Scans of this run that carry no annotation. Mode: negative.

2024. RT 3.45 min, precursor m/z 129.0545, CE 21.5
70.9997 / 100, 84.9835 / 37, 85.0280 / 55, 99.9243 / 98, 129.0541 / 43

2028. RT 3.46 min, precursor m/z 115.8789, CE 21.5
99.9243 / 100

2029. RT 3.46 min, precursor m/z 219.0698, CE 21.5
219.1305 / 1, 219.1749 / 100, 219.2102 / 1, 219.2191 / 1

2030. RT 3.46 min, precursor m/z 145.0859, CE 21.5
99.9245 / 8, 100.9322 / 74, 101.9325 / 7, 115.9193 / 100, 116.9193 / 11, 116.9272 / 4

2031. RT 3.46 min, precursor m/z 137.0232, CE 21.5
93.0330 / 68, 97.9944 / 16, 137.0232 / 100

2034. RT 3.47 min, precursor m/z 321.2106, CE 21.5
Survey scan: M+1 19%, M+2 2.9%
70.7849 / 1, 115.9194 / 1, 321.2105 / 100

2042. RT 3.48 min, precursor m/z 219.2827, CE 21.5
219.1306 / 1, 219.1749 / 100, 219.2103 / 1, 219.2191 / 1

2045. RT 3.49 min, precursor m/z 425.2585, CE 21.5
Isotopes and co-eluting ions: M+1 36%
69.9097 / 9, 69.9140 / 16, 101.0269 / 2, 106.0493 / 2, 161.8591 / 2, 350.1340 / 2, 425.2577 / 100

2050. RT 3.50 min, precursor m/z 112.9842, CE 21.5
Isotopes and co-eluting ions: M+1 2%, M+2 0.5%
68.9942 / 100, 112.9842 / 10

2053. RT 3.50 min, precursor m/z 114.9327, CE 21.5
68.9942 / 8, 71.0647 / 6, 97.9299 / 12, 99.9243 / 95, 114.9327 / 100

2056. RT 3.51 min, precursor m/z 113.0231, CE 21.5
68.9942 / 100

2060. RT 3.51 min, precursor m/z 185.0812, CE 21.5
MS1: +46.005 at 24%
52.9068 / 8, 55.9145 / 7, 70.0022 / 85, 75.0541 / 7, 97.0636 / 9, 99.9242 / 9, 116.9270 / 8, 125.0959 / 21, 138.8891 / 15, 140.8984 / 29, 141.0908 / 100, 156.0455 / 9, 156.8936 / 47, 185.0816 / 72

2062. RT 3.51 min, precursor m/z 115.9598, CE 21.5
69.6601 / 27, 99.9243 / 100

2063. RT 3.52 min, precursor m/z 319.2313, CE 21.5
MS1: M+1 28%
68.9974 / 2, 152.9139 / 2, 160.8912 / 3, 243.8152 / 3, 319.2312 / 100

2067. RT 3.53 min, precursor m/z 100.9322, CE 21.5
99.9243 / 33, 100.8983 / 1, 100.9246 / 38, 100.9321 / 100, 100.9622 / 1

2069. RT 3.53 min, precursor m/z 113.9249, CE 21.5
68.9942 / 21, 69.9976 / 20, 70.0282 / 1, 97.9298 / 11, 113.9249 / 100

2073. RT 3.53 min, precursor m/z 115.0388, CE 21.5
68.9942 / 5, 97.9299 / 8, 99.9244 / 100

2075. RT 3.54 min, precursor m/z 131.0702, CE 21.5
77.9733 / 5, 85.0644 / 9, 87.0435 / 26, 98.9378 / 6, 99.9243 / 52, 113.9249 / 100, 131.0695 / 23

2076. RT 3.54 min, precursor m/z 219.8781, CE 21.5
219.1306 / 1, 219.1750 / 100, 219.2189 / 1, 220.1784 / 29

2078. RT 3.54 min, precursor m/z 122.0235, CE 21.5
94.0284 / 32, 103.0794 / 6, 122.0236 / 100

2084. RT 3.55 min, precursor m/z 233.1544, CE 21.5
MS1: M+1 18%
83.0486 / 1, 97.0645 / 1, 159.0656 / 1, 188.9413 / 1, 233.1543 / 100

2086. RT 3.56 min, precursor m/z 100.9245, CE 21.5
99.9243 / 36, 100.9017 / 1, 100.9246 / 42, 100.9321 / 100, 100.9664 / 1, 101.0234 / 1

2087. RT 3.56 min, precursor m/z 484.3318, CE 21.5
196.0371 / 6, 287.2863 / 91, 288.2912 / 13, 484.3314 / 100

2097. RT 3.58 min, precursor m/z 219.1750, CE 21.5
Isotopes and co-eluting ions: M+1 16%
219.1306 / 1, 219.1749 / 100, 219.2105 / 1, 219.2191 / 1

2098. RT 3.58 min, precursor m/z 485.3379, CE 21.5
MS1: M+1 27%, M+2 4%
53.9276 / 6, 196.0374 / 9, 288.2927 / 100, 485.3380 / 99

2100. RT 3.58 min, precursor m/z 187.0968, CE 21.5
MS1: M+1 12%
99.9244 / 3, 113.9247 / 4, 125.0959 / 50, 126.0991 / 2, 142.8970 / 3, 143.8977 / 4, 158.8917 / 6, 159.8927 / 6, 187.0969 / 100

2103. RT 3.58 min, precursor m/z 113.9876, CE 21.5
63.0307 / 4, 68.9943 / 100, 69.9976 / 82, 85.8874 / 5, 90.0194 / 4, 97.9299 / 53, 113.9876 / 15

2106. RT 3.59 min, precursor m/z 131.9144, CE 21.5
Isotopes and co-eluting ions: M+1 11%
69.9974 / 5, 99.9244 / 8, 100.9320 / 7, 115.9194 / 100

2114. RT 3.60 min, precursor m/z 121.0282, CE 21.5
74.1082 / 2, 94.0286 / 2, 99.0061 / 2, 110.0558 / 1, 121.0282 / 100

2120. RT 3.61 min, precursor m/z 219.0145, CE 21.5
69.0531 / 100

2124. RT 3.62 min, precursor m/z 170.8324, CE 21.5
83.0486 / 5, 127.0751 / 47, 135.8940 / 5, 136.8898 / 6, 170.8323 / 100

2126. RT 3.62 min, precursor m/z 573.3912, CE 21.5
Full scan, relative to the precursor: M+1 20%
57.0422 / 8, 288.2924 / 31, 513.3688 / 100

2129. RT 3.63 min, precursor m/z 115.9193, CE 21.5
69.0278 / 4, 69.0321 / 3, 99.9243 / 12, 115.9194 / 100

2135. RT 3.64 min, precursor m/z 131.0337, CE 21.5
70.9989 / 23, 85.0644 / 16, 87.0437 / 57, 99.9244 / 38, 113.9250 / 100, 118.9819 / 5, 131.0338 / 22

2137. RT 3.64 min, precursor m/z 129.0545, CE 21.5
67.9558 / 4, 69.0750 / 100, 84.9835 / 5, 85.0279 / 13, 99.9244 / 18, 101.0228 / 7, 129.0542 / 13

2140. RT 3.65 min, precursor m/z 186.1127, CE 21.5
99.9245 / 3, 125.0959 / 74, 127.8881 / 3, 139.8882 / 6, 141.9034 / 6, 142.0947 / 3, 142.8969 / 4, 158.8916 / 11, 169.0853 / 5, 186.1126 / 100

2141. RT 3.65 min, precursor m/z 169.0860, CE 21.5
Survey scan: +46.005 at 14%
65.9683 / 4, 71.0489 / 5, 83.0487 / 6, 123.0804 / 4, 125.0596 / 7, 125.0959 / 100, 132.8668 / 5, 134.8642 / 14, 134.8936 / 35, 169.0858 / 40

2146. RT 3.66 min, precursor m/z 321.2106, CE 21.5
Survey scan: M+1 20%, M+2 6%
115.9192 / 2, 162.8381 / 2, 187.8743 / 1, 227.7953 / 1, 245.8147 / 1, 265.1619 / 1, 278.9440 / 1, 285.8516 / 1, 321.2106 / 100

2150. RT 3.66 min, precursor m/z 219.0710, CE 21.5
219.1309 / 1, 219.1396 / 1, 219.1750 / 100, 219.2103 / 1, 219.2192 / 1

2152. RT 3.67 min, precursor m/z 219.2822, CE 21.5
219.1305 / 1, 219.1750 / 100, 219.2103 / 1, 219.2191 / 1

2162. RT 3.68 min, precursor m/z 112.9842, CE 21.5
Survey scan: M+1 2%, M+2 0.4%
68.9943 / 100, 112.9842 / 9

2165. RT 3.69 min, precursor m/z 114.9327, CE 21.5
68.9942 / 10, 71.0659 / 8, 97.9299 / 9, 99.9243 / 88, 114.9328 / 100

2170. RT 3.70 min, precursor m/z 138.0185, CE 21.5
61.0112 / 5, 62.9855 / 5, 99.9244 / 10, 108.0205 / 11, 111.0076 / 5, 111.1011 / 5, 124.8521 / 5, 138.0184 / 100

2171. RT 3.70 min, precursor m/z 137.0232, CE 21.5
69.9852 / 12, 93.0330 / 82, 99.9245 / 15, 137.0234 / 100

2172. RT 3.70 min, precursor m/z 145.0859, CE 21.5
99.9242 / 8, 100.9322 / 81, 101.9321 / 8, 115.9194 / 100, 116.9193 / 14

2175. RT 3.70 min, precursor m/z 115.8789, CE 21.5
99.9243 / 100, 115.8787 / 7

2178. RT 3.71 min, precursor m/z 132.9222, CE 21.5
100.9322 / 9, 115.9194 / 100, 116.9195 / 4, 132.9222 / 20

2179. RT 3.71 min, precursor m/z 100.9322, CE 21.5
83.9294 / 1, 100.9321 / 100

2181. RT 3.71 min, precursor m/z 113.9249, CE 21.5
68.9943 / 18, 69.9976 / 16, 97.9299 / 10, 113.9249 / 100

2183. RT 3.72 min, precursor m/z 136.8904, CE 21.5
78.0486 / 1, 93.0332 / 10, 123.1151 / 2, 136.8905 / 100

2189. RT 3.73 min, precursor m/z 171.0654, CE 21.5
59.0123 / 10, 97.9300 / 11, 109.0646 / 15, 114.9327 / 13, 115.9192 / 9, 127.0752 / 100, 127.1110 / 10, 171.0650 / 30

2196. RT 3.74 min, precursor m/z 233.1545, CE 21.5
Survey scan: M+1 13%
83.0487 / 1, 159.0653 / 1, 233.1543 / 100

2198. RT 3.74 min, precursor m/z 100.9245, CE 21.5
99.9243 / 37, 100.9024 / 1, 100.9246 / 47, 100.9321 / 100, 100.9660 / 1

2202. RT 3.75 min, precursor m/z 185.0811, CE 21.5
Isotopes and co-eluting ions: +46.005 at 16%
86.9497 / 8, 99.9244 / 11, 123.0800 / 15, 125.0960 / 16, 140.8989 / 29, 141.0911 / 100, 141.9039 / 9, 156.8937 / 44, 185.0811 / 70

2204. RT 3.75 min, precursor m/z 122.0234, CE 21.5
91.9323 / 6, 94.0283 / 29, 112.0318 / 6, 122.0235 / 100

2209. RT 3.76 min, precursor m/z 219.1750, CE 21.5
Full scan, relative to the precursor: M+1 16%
219.1310 / 1, 219.1396 / 1, 219.1750 / 100, 219.2188 / 1

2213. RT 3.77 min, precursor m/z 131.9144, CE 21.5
99.9243 / 10, 100.9321 / 7, 115.9193 / 100

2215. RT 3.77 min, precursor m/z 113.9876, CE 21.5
68.9943 / 97, 69.9976 / 100, 70.9070 / 23, 70.9112 / 8, 97.9298 / 65, 113.9879 / 15

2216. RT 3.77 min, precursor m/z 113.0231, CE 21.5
68.9942 / 100

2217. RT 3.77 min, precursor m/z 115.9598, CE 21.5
99.9243 / 100, 115.9610 / 6

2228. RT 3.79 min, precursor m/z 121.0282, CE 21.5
55.0164 / 2, 94.0284 / 4, 121.0282 / 100

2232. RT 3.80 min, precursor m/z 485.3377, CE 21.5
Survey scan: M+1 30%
53.0057 / 5, 53.9276 / 6, 65.0548 / 5, 95.9758 / 5, 196.0375 / 9, 288.2928 / 83, 403.6566 / 5, 485.3384 / 100

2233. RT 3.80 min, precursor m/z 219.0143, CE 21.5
219.1305 / 1, 219.1750 / 100, 219.2189 / 1

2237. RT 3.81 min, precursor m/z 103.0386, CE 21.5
57.0330 / 35, 58.0452 / 8, 91.1012 / 8, 99.9242 / 25, 100.9246 / 100, 103.0386 / 41

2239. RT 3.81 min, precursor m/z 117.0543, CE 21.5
73.0280 / 6, 99.9243 / 100, 100.9243 / 18

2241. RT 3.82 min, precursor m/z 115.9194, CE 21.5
99.9243 / 12, 115.9193 / 100

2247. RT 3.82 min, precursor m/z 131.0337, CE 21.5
66.9805 / 5, 85.0643 / 12, 87.0435 / 31, 99.9244 / 49, 113.0235 / 5, 113.9249 / 100, 131.0338 / 12

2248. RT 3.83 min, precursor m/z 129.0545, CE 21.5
59.9161 / 31, 84.9838 / 30, 85.0277 / 75, 99.9242 / 100, 101.0229 / 49, 129.0541 / 87

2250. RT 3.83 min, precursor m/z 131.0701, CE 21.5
55.9187 / 4, 69.0539 / 100, 85.0645 / 9, 87.0436 / 27, 98.9375 / 6, 99.9242 / 46, 113.9250 / 75, 131.0700 / 21

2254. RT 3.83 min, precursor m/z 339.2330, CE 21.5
248.8245 / 11, 339.2329 / 100

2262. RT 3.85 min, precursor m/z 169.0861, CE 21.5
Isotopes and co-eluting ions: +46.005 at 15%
65.0457 / 4, 70.9493 / 24, 71.0489 / 9, 97.0643 / 5, 118.9896 / 5, 125.0593 / 9, 125.0959 / 100, 134.8940 / 6, 169.0862 / 43

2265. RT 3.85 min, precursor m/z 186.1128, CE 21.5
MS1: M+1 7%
70.9637 / 13, 99.9242 / 6, 125.0958 / 69, 139.8880 / 4, 141.9036 / 4, 142.8969 / 6, 158.8920 / 9, 186.1126 / 100

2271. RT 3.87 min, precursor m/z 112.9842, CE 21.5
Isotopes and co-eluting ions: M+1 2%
68.9942 / 100, 112.9842 / 10

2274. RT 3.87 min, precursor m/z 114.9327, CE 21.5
68.9942 / 5, 71.0673 / 4, 97.9297 / 10, 99.9243 / 93, 114.9327 / 100

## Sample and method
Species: Solanum lycopersicum
MS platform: Thermo Q Exactive Plus Orbitrap
Treatment: control (no waterlogging)
Strain: Moneymaker
Material: roots
Extract: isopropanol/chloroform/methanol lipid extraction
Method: C30 reversed phase, negative mode
Title: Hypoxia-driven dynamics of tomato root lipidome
